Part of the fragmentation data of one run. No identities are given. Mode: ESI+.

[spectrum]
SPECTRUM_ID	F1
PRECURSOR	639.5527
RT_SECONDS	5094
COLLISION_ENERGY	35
| m/z (Th) | Intensity |
| :-: | :-: |
| 283.2963 | 153 |
| 370.1389 | 185 |
| 387.3988 | 290 |
| 389.2117 | 555 |
| 407.0835 | 289 |
| 423.2703 | 158 |
| 427.6640 | 167 |
| 497.2915 | 196 |
| 582.3885 | 192 |
| 593.2783 | 248 |
| 619.2578 | 155 |
| 620.9711 | 684 |
| 621.8540 | 1000 |
| 630.6263 | 327 |

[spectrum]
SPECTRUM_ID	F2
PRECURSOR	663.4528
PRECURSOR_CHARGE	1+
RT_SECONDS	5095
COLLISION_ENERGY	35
| m/z (Th) | Intensity |
| :-: | :-: |
| 495.4191 | 72 |
| 551.3028 | 516 |
| 607.3830 | 1000 |

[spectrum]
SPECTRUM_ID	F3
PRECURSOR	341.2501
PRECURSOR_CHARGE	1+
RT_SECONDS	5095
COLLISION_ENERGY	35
| m/z (Th) | Intensity |
| :-: | :-: |
| 121.0912 | 59 |
| 134.9741 | 91 |
| 149.1297 | 41 |
| 217.1636 | 50 |
| 231.1845 | 41 |
| 247.2947 | 115 |
| 323.2213 | 1000 |

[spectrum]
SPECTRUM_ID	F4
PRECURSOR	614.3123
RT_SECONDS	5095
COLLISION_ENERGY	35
| m/z (Th) | Intensity |
| :-: | :-: |
| 343.1933 | 184 |
| 353.4351 | 217 |
| 426.2587 | 210 |
| 547.6707 | 186 |
| 553.5092 | 223 |
| 568.1861 | 170 |
| 569.4836 | 235 |
| 570.3696 | 163 |
| 573.0443 | 207 |
| 578.4736 | 392 |
| 592.0048 | 161 |
| 595.5068 | 918 |
| 596.5043 | 1000 |
| 604.7708 | 173 |

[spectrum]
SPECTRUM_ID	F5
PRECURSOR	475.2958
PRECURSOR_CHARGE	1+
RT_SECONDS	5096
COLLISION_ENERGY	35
| m/z (Th) | Intensity |
| :-: | :-: |
| 363.2829 | 284 |
| 419.2359 | 1000 |
| 457.2104 | 105 |

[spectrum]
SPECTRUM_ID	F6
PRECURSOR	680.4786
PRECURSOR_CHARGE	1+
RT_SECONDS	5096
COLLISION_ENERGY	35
| m/z (Th) | Intensity |
| :-: | :-: |
| 333.2471 | 146 |
| 356.3156 | 195 |
| 400.2670 | 135 |
| 516.7838 | 162 |
| 574.4142 | 140 |
| 593.7459 | 193 |
| 618.3084 | 296 |
| 619.6302 | 136 |
| 641.1675 | 192 |
| 650.3471 | 347 |
| 663.6964 | 1000 |
| 664.6030 | 474 |
| 665.6121 | 143 |
| 668.2600 | 121 |

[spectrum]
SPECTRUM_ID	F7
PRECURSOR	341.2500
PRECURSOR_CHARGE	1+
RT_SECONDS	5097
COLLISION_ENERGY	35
| m/z (Th) | Intensity |
| :-: | :-: |
| 120.9937 | 54 |
| 135.0102 | 70 |
| 149.0489 | 49 |
| 217.0731 | 59 |
| 231.1626 | 54 |
| 247.2205 | 114 |
| 305.3411 | 46 |
| 323.2702 | 1000 |

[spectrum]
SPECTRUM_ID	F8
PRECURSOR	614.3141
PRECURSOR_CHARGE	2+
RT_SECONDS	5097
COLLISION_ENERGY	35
| m/z (Th) | Intensity |
| :-: | :-: |
| 297.3346 | 200 |
| 436.6779 | 221 |
| 467.5045 | 215 |
| 481.1639 | 250 |
| 483.6613 | 397 |
| 568.1855 | 313 |
| 569.6205 | 275 |
| 572.1641 | 291 |
| 583.4111 | 255 |
| 592.5540 | 333 |
| 595.3397 | 879 |
| 595.9654 | 729 |
| 596.6521 | 1000 |
| 597.3779 | 369 |

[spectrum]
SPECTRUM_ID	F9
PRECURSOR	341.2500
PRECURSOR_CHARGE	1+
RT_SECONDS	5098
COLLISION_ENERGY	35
| m/z (Th) | Intensity |
| :-: | :-: |
| 307.1677 | 70 |
| 314.3752 | 73 |
| 324.2458 | 243 |
| 325.3287 | 1000 |

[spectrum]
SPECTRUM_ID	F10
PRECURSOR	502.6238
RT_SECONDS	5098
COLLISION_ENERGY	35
| m/z (Th) | Intensity |
| :-: | :-: |
| 239.2249 | 159 |
| 306.3168 | 161 |
| 415.3122 | 135 |
| 421.9812 | 162 |
| 430.2626 | 144 |
| 439.4150 | 182 |
| 447.3686 | 134 |
| 453.1377 | 156 |
| 455.6532 | 217 |
| 456.4196 | 147 |
| 467.2624 | 198 |
| 484.3987 | 1000 |
| 485.3988 | 438 |
| 493.0434 | 254 |

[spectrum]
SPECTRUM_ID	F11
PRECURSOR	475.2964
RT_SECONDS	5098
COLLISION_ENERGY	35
| m/z (Th) | Intensity |
| :-: | :-: |
| 363.1191 | 314 |
| 419.1338 | 1000 |
| 429.2135 | 45 |
| 457.3357 | 60 |

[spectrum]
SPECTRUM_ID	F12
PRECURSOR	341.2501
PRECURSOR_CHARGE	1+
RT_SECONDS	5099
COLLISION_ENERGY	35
| m/z (Th) | Intensity |
| :-: | :-: |
| 121.0967 | 45 |
| 135.1575 | 70 |
| 231.1569 | 47 |
| 247.2330 | 90 |
| 323.2773 | 1000 |

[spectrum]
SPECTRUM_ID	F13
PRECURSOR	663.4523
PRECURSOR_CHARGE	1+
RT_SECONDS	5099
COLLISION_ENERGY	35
| m/z (Th) | Intensity |
| :-: | :-: |
| 495.3138 | 59 |
| 496.3636 | 42 |
| 551.3347 | 501 |
| 552.3610 | 399 |
| 607.3206 | 1000 |
| 608.3596 | 840 |

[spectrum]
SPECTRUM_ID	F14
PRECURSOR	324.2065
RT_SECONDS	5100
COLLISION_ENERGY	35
| m/z (Th) | Intensity |
| :-: | :-: |
| 268.1879 | 1000 |

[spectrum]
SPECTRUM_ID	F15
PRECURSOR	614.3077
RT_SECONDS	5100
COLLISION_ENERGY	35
| m/z (Th) | Intensity |
| :-: | :-: |
| 381.0828 | 257 |
| 504.3857 | 154 |
| 533.3035 | 162 |
| 537.6768 | 154 |
| 539.8984 | 199 |
| 553.3350 | 200 |
| 555.3907 | 254 |
| 567.5704 | 364 |
| 570.6246 | 157 |
| 572.1981 | 184 |
| 578.0018 | 279 |
| 595.5091 | 1000 |
| 596.3890 | 411 |
| 597.0242 | 197 |

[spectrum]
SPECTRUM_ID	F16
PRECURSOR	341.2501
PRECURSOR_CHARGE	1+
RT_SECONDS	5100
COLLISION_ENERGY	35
| m/z (Th) | Intensity |
| :-: | :-: |
| 247.2811 | 51 |
| 307.0967 | 84 |
| 325.2869 | 1000 |

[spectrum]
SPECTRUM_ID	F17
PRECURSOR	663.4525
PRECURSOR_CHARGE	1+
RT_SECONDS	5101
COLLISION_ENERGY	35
| m/z (Th) | Intensity |
| :-: | :-: |
| 495.3315 | 47 |
| 496.4129 | 47 |
| 551.3459 | 473 |
| 552.4077 | 262 |
| 607.3750 | 1000 |
| 608.4079 | 604 |

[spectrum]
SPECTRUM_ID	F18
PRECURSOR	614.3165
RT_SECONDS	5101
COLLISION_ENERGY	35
| m/z (Th) | Intensity |
| :-: | :-: |
| 289.1454 | 231 |
| 389.9875 | 223 |
| 405.2729 | 258 |
| 411.3560 | 232 |
| 483.4351 | 215 |
| 527.4313 | 277 |
| 541.7156 | 216 |
| 557.7834 | 186 |
| 567.6926 | 374 |
| 568.3030 | 302 |
| 581.6368 | 249 |
| 595.5646 | 539 |
| 596.4601 | 1000 |
| 597.5197 | 300 |

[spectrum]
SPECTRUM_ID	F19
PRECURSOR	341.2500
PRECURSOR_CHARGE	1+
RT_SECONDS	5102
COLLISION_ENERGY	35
| m/z (Th) | Intensity |
| :-: | :-: |
| 307.2739 | 56 |
| 324.3978 | 289 |
| 325.3141 | 1000 |

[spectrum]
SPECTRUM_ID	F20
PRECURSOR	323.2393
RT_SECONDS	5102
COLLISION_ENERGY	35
| m/z (Th) | Intensity |
| :-: | :-: |
| 95.0731 | 139 |
| 135.0835 | 144 |
| 169.0685 | 174 |
| 183.0946 | 251 |
| 197.1537 | 126 |
| 241.2916 | 123 |
| 245.1432 | 195 |
| 247.1631 | 138 |
| 265.1785 | 120 |
| 267.1978 | 128 |
| 277.1874 | 171 |
| 287.2283 | 126 |
| 295.2280 | 120 |
| 305.2232 | 1000 |

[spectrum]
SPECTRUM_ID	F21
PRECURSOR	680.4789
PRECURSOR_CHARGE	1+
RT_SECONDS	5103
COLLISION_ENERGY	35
| m/z (Th) | Intensity |
| :-: | :-: |
| 469.5329 | 217 |
| 482.3611 | 172 |
| 546.3022 | 239 |
| 620.7626 | 155 |
| 624.4009 | 344 |
| 634.5861 | 278 |
| 643.9713 | 207 |
| 644.6803 | 227 |
| 647.9979 | 176 |
| 651.2120 | 158 |
| 652.3613 | 154 |
| 661.6826 | 319 |
| 662.5420 | 1000 |
| 663.5466 | 397 |

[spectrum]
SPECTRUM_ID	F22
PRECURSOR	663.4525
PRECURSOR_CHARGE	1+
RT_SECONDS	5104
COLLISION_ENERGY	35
| m/z (Th) | Intensity |
| :-: | :-: |
| 495.3681 | 48 |
| 551.3478 | 426 |
| 552.3776 | 345 |
| 607.3920 | 1000 |
| 608.4904 | 721 |

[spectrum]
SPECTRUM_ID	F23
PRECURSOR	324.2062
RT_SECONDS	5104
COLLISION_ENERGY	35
| m/z (Th) | Intensity |
| :-: | :-: |
| 268.1697 | 1000 |

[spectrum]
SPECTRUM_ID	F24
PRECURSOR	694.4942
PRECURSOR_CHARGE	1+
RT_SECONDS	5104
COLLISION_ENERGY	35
| m/z (Th) | Intensity |
| :-: | :-: |
| 607.5781 | 40 |
| 608.5063 | 74 |
| 663.5184 | 503 |
| 664.5549 | 1000 |

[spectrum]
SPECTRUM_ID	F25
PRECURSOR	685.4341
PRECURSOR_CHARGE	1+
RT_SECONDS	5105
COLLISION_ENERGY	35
| m/z (Th) | Intensity |
| :-: | :-: |
| 309.3065 | 338 |
| 342.1749 | 240 |
| 366.9783 | 241 |
| 385.2621 | 402 |
| 398.9603 | 392 |
| 461.2986 | 232 |
| 578.7997 | 342 |
| 625.6121 | 442 |
| 628.0563 | 239 |
| 629.4531 | 358 |
| 639.0485 | 285 |
| 644.2929 | 332 |
| 666.9645 | 1000 |
| 667.7229 | 261 |

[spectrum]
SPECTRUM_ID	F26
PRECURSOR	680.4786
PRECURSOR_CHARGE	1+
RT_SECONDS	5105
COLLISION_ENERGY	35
| m/z (Th) | Intensity |
| :-: | :-: |
| 406.1774 | 364 |
| 430.0775 | 191 |
| 462.2237 | 203 |
| 474.4512 | 180 |
| 481.3762 | 282 |
| 550.3915 | 226 |
| 634.2026 | 515 |
| 636.3403 | 187 |
| 638.9990 | 254 |
| 647.7687 | 390 |
| 661.7535 | 862 |
| 662.5322 | 741 |
| 663.8420 | 1000 |
| 671.7692 | 242 |

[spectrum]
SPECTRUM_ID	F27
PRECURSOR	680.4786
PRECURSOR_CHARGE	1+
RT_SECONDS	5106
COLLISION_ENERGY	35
| m/z (Th) | Intensity |
| :-: | :-: |
| 241.1768 | 159 |
| 291.3023 | 177 |
| 313.6707 | 132 |
| 533.4577 | 123 |
| 566.3569 | 130 |
| 607.5453 | 188 |
| 621.5392 | 138 |
| 637.5467 | 225 |
| 645.6983 | 176 |
| 658.5246 | 146 |
| 662.7293 | 1000 |
| 663.6327 | 936 |
| 664.5630 | 237 |
| 665.1703 | 135 |

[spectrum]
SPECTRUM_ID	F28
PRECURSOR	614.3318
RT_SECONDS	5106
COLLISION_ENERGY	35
| m/z (Th) | Intensity |
| :-: | :-: |
| 229.2695 | 154 |
| 490.2429 | 148 |
| 553.4375 | 178 |
| 555.3985 | 164 |
| 567.9059 | 774 |
| 568.9091 | 418 |
| 570.6631 | 570 |
| 573.0107 | 404 |
| 577.5125 | 224 |
| 578.5405 | 143 |
| 582.7277 | 235 |
| 595.5659 | 1000 |
| 596.6042 | 480 |
| 597.5273 | 282 |

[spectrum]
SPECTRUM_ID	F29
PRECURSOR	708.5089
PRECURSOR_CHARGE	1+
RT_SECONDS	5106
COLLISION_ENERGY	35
| m/z (Th) | Intensity |
| :-: | :-: |
| 607.3166 | 154 |
| 608.4044 | 167 |
| 663.4156 | 1000 |
| 664.5331 | 864 |
| 691.3007 | 80 |

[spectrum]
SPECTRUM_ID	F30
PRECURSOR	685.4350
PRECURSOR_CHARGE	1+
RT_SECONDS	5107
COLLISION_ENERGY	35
| m/z (Th) | Intensity |
| :-: | :-: |
| 408.2514 | 473 |
| 430.2243 | 388 |
| 507.6627 | 319 |
| 624.0241 | 349 |
| 625.5972 | 300 |
| 639.7469 | 505 |
| 643.3848 | 277 |
| 649.1650 | 400 |
| 652.7171 | 290 |
| 655.9837 | 384 |
| 666.2827 | 510 |
| 666.9558 | 1000 |
| 667.9242 | 750 |
| 668.6224 | 392 |

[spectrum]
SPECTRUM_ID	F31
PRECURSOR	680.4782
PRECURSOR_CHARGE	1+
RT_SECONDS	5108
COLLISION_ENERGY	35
| m/z (Th) | Intensity |
| :-: | :-: |
| 297.1386 | 526 |
| 419.4521 | 232 |
| 464.4557 | 244 |
| 497.4482 | 310 |
| 547.7651 | 207 |
| 555.7717 | 253 |
| 604.5001 | 374 |
| 619.1355 | 282 |
| 633.7330 | 231 |
| 638.3550 | 708 |
| 644.2065 | 400 |
| 661.5822 | 1000 |
| 662.7338 | 893 |
| 671.0051 | 296 |

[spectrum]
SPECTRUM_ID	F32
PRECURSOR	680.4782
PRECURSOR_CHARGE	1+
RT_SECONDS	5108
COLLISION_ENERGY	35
| m/z (Th) | Intensity |
| :-: | :-: |
| 440.9894 | 296 |
| 461.4709 | 176 |
| 493.5999 | 187 |
| 495.4155 | 280 |
| 551.5274 | 178 |
| 606.9697 | 192 |
| 607.6760 | 181 |
| 609.5085 | 284 |
| 633.6071 | 192 |
| 635.0485 | 268 |
| 649.2568 | 369 |
| 662.8199 | 709 |
| 663.6823 | 1000 |
| 664.8730 | 220 |

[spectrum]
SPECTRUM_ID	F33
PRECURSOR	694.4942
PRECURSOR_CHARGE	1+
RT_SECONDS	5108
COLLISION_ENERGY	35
| m/z (Th) | Intensity |
| :-: | :-: |
| 607.4254 | 71 |
| 663.4025 | 1000 |

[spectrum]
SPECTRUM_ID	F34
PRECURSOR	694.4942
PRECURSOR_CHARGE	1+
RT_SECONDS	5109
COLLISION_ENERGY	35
| m/z (Th) | Intensity |
| :-: | :-: |
| 607.5131 | 61 |
| 608.4727 | 65 |
| 663.4247 | 784 |
| 664.4244 | 1000 |
| 677.6187 | 43 |

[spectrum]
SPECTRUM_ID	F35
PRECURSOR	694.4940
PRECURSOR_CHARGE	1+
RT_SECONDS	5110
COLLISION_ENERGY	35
| m/z (Th) | Intensity |
| :-: | :-: |
| 607.5436 | 56 |
| 663.4749 | 1000 |

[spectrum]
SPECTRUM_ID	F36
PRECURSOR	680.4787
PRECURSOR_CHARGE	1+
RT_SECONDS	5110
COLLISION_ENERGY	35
| m/z (Th) | Intensity |
| :-: | :-: |
| 351.9174 | 136 |
| 355.2602 | 135 |
| 371.2484 | 140 |
| 395.1332 | 185 |
| 405.2512 | 179 |
| 415.3456 | 332 |
| 551.2791 | 161 |
| 553.4724 | 166 |
| 623.3710 | 509 |
| 637.5442 | 303 |
| 640.1431 | 137 |
| 644.0969 | 190 |
| 663.3787 | 1000 |
| 664.4395 | 230 |

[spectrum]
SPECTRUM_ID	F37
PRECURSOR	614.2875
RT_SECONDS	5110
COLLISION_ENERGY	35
| m/z (Th) | Intensity |
| :-: | :-: |
| 325.3274 | 221 |
| 328.0691 | 198 |
| 397.2952 | 195 |
| 408.9101 | 193 |
| 483.3870 | 294 |
| 501.1699 | 247 |
| 535.6683 | 200 |
| 567.6942 | 282 |
| 568.6796 | 253 |
| 570.6992 | 1000 |
| 577.5118 | 268 |
| 595.4208 | 643 |
| 596.3894 | 955 |
| 599.2118 | 256 |

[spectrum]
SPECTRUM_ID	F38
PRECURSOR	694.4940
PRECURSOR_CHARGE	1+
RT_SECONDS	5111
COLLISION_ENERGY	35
| m/z (Th) | Intensity |
| :-: | :-: |
| 607.3716 | 61 |
| 608.4485 | 60 |
| 663.4108 | 980 |
| 664.5029 | 1000 |
| 677.1361 | 48 |

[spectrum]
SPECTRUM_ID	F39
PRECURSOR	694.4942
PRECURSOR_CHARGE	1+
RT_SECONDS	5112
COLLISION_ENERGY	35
| m/z (Th) | Intensity |
| :-: | :-: |
| 607.3449 | 83 |
| 663.4512 | 1000 |

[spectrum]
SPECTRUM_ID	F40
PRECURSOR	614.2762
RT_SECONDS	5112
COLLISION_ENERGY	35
| m/z (Th) | Intensity |
| :-: | :-: |
| 286.9345 | 158 |
| 374.8417 | 162 |
| 483.5530 | 181 |
| 509.5058 | 160 |
| 524.2792 | 153 |
| 564.3746 | 202 |
| 567.7139 | 302 |
| 570.5532 | 527 |
| 572.1776 | 206 |
| 578.0177 | 205 |
| 586.5345 | 179 |
| 595.1945 | 338 |
| 596.3994 | 1000 |
| 604.9156 | 190 |

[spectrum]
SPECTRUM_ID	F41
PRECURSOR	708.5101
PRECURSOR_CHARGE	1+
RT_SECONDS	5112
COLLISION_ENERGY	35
| m/z (Th) | Intensity |
| :-: | :-: |
| 607.4289 | 146 |
| 663.4269 | 1000 |

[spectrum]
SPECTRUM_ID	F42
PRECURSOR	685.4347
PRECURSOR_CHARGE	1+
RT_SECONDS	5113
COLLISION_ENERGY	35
| m/z (Th) | Intensity |
| :-: | :-: |
| 303.0319 | 151 |
| 511.3944 | 258 |
| 555.4650 | 185 |
| 557.5461 | 227 |
| 598.5235 | 201 |
| 624.8340 | 151 |
| 641.4695 | 218 |
| 649.7275 | 173 |
| 652.7226 | 153 |
| 665.2299 | 176 |
| 666.8513 | 1000 |
| 667.5927 | 617 |
| 675.8856 | 156 |
| 676.5037 | 218 |

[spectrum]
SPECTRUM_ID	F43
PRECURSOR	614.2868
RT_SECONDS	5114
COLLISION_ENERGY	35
| m/z (Th) | Intensity |
| :-: | :-: |
| 194.9923 | 107 |
| 367.3028 | 106 |
| 377.1948 | 142 |
| 515.7822 | 120 |
| 557.7010 | 177 |
| 567.7142 | 427 |
| 568.5361 | 157 |
| 573.1982 | 138 |
| 589.0159 | 142 |
| 595.5967 | 1000 |
| 596.4185 | 432 |
| 597.3143 | 227 |
| 605.2114 | 144 |
| 607.2451 | 114 |

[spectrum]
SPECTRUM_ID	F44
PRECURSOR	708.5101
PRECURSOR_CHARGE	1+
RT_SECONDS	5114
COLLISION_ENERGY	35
| m/z (Th) | Intensity |
| :-: | :-: |
| 607.3654 | 148 |
| 663.4596 | 1000 |

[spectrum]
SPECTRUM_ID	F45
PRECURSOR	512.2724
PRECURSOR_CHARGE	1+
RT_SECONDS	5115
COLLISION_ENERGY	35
| m/z (Th) | Intensity |
| :-: | :-: |
| 324.0858 | 138 |
| 339.3994 | 158 |
| 357.1112 | 185 |
| 398.8902 | 163 |
| 438.2747 | 196 |
| 453.5293 | 257 |
| 456.3588 | 474 |
| 458.5624 | 157 |
| 468.9944 | 177 |
| 470.8776 | 399 |
| 493.6030 | 446 |
| 494.3256 | 1000 |
| 495.4571 | 187 |
| 497.1005 | 151 |

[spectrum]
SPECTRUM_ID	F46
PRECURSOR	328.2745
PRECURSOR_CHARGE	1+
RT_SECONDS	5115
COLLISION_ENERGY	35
| m/z (Th) | Intensity |
| :-: | :-: |
| 111.0431 | 41 |
| 128.9546 | 57 |
| 213.1203 | 46 |
| 214.1940 | 51 |
| 228.1447 | 57 |
| 250.2730 | 55 |
| 282.2232 | 75 |
| 292.3508 | 64 |
| 309.3011 | 279 |
| 310.2440 | 1000 |

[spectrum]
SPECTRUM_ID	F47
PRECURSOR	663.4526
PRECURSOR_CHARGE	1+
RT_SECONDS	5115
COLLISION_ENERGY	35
| m/z (Th) | Intensity |
| :-: | :-: |
| 496.3363 | 75 |
| 551.4997 | 148 |
| 552.4210 | 361 |
| 553.4543 | 211 |
| 607.4187 | 160 |
| 608.3957 | 1000 |
| 609.4821 | 533 |
| 647.0270 | 87 |

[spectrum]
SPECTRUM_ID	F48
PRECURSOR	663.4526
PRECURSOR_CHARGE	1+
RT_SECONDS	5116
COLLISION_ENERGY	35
| m/z (Th) | Intensity |
| :-: | :-: |
| 495.3100 | 65 |
| 551.3256 | 486 |
| 607.3693 | 1000 |

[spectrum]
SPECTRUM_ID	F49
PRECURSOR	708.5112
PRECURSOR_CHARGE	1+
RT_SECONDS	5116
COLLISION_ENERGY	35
| m/z (Th) | Intensity |
| :-: | :-: |
| 607.5628 | 117 |
| 663.3522 | 1000 |

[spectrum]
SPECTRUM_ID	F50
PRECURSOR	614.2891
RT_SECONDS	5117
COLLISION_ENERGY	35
| m/z (Th) | Intensity |
| :-: | :-: |
| 323.1683 | 176 |
| 339.7812 | 179 |
| 509.5139 | 145 |
| 553.2117 | 136 |
| 556.3766 | 155 |
| 559.9557 | 136 |
| 567.4153 | 340 |
| 568.5701 | 342 |
| 569.3257 | 166 |
| 570.4639 | 545 |
| 572.8228 | 221 |
| 595.5076 | 1000 |
| 596.2564 | 594 |
| 597.1245 | 285 |

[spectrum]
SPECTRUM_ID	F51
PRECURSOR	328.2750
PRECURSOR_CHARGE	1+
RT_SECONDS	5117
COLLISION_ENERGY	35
| m/z (Th) | Intensity |
| :-: | :-: |
| 128.9843 | 48 |
| 250.1647 | 62 |
| 282.3486 | 56 |
| 292.1659 | 46 |
| 310.2967 | 1000 |

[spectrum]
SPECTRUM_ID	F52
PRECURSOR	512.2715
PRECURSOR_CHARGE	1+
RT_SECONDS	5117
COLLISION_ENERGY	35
| m/z (Th) | Intensity |
| :-: | :-: |
| 384.2784 | 165 |
| 428.5269 | 127 |
| 436.3598 | 239 |
| 447.8592 | 164 |
| 449.2667 | 164 |
| 457.4721 | 212 |
| 458.2819 | 162 |
| 465.3228 | 132 |
| 466.2041 | 175 |
| 467.1456 | 328 |
| 480.9678 | 161 |
| 493.6022 | 734 |
| 494.4530 | 1000 |
| 503.5961 | 157 |

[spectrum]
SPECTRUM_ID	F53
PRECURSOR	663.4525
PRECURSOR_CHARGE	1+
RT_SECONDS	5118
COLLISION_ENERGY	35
| m/z (Th) | Intensity |
| :-: | :-: |
| 495.3975 | 60 |
| 551.4037 | 548 |
| 607.3454 | 1000 |

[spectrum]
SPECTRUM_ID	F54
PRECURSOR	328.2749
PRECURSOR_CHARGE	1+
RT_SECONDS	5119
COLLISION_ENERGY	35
| m/z (Th) | Intensity |
| :-: | :-: |
| 128.9380 | 52 |
| 214.1875 | 61 |
| 282.2528 | 65 |
| 292.2482 | 45 |
| 309.1784 | 167 |
| 310.2550 | 1000 |

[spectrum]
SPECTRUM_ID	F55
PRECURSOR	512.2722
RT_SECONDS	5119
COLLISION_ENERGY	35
| m/z (Th) | Intensity |
| :-: | :-: |
| 238.2656 | 159 |
| 293.1875 | 212 |
| 371.0749 | 131 |
| 385.4604 | 128 |
| 394.2548 | 133 |
| 404.0142 | 177 |
| 452.4147 | 150 |
| 467.2232 | 282 |
| 476.2599 | 280 |
| 482.5058 | 132 |
| 493.5768 | 559 |
| 494.2921 | 1000 |
| 495.2556 | 471 |
| 503.7657 | 424 |

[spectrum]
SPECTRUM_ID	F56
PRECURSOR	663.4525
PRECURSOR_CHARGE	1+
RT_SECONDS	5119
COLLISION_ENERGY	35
| m/z (Th) | Intensity |
| :-: | :-: |
| 497.1695 | 52 |
| 551.3326 | 146 |
| 552.3491 | 388 |
| 553.3781 | 308 |
| 607.4507 | 152 |
| 608.4312 | 1000 |
| 609.4777 | 597 |
| 647.1616 | 60 |

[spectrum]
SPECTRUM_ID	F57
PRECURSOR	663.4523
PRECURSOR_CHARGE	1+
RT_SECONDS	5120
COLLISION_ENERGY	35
| m/z (Th) | Intensity |
| :-: | :-: |
| 495.3964 | 70 |
| 551.3489 | 519 |
| 607.3590 | 1000 |

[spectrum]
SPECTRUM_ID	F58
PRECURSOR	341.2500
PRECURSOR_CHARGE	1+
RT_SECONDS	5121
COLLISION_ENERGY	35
| m/z (Th) | Intensity |
| :-: | :-: |
| 121.0962 | 51 |
| 135.0822 | 65 |
| 231.2108 | 63 |
| 245.2168 | 43 |
| 247.2389 | 81 |
| 323.2414 | 1000 |

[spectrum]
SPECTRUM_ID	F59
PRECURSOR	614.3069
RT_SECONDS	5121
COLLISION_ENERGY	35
| m/z (Th) | Intensity |
| :-: | :-: |
| 335.3907 | 228 |
| 485.7637 | 224 |
| 547.0494 | 387 |
| 549.6176 | 264 |
| 552.5245 | 235 |
| 557.5582 | 279 |
| 566.1689 | 249 |
| 567.9010 | 305 |
| 570.3642 | 588 |
| 573.3251 | 330 |
| 578.3785 | 283 |
| 595.7505 | 868 |
| 596.4579 | 1000 |
| 604.8141 | 322 |

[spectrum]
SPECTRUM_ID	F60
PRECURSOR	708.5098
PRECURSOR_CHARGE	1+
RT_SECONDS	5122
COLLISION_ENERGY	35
| m/z (Th) | Intensity |
| :-: | :-: |
| 607.3991 | 209 |
| 608.4890 | 119 |
| 662.8950 | 156 |
| 663.5090 | 1000 |
| 664.4388 | 784 |
| 691.3690 | 111 |

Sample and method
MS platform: LTQ-FT (Thermo Fisher Scientific)
Sample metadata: blank injection
Dataset: LC-MS analysis of parsley
